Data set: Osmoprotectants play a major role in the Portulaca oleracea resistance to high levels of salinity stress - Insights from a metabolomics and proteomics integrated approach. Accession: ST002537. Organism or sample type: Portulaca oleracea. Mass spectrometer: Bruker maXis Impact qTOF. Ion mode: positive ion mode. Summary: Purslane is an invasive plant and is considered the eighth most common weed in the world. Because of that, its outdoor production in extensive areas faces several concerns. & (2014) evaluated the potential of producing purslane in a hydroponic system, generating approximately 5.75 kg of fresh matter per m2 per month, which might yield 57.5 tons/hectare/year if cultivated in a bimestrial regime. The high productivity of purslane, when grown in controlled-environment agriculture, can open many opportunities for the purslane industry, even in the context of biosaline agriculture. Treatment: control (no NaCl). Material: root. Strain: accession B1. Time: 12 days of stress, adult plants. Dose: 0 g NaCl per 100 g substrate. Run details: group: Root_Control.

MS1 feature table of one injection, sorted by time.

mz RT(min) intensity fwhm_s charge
896.7 16.29 1.0e3 19 -
301.1 16.31 9.8e2 4 -
839.7 16.31 8.6e2 5 -
983.7 16.31 8.4e2 8 -
781.1 16.31 8.2e2 4 -
715.7 16.32 1.0e3 7 -
809.7 16.32 1.0e3 10 -
397.4 16.32 8.7e2 8 -
835.8 16.32 1.6e3 15 -
664.5 16.32 1.1e3 30 -
293.2 16.33 1.5e3 5 -
654.3 16.35 8.8e2 8 -
294.9 16.36 2.2e3 7 -
816.9 16.36 1.2e3 7 -
801.7 16.36 9.9e2 21 -
810.7 16.37 9.4e2 4 -
433.3 16.37 9.2e2 28 -
388.1 16.37 9.0e2 7 -
549.4 16.37 1.1e3 174 -
860.8 16.38 1.3e3 27 -
361.0 16.38 1.1e3 42 -
299.3 16.38 8.9e2 5 -
301.1 16.40 1.2e3 6 -
339.3 16.41 1.3e3 26 -
797.7 16.41 1.3e3 19 -
875.0 16.41 1.0e3 4 -
482.4 16.41 8.3e2 21 -
505.8 16.42 8.2e2 12 -
324.2 16.42 1.3e3 100 -
861.8 16.42 9.2e2 26 -
817.7 16.43 1.2e3 12 -
923.0 16.43 1.1e3 16 -
758.5 16.43 9.9e2 14 -
550.6 16.43 9.8e2 5 -
838.6 16.44 1.1e3 24 -
796.7 16.45 2.3e3 28 -
903.7 16.45 1.7e3 11 -
900.8 16.45 1.3e3 16 -
327.1 16.46 1.1e3 23 -
461.4 16.46 1.1e3 80 -
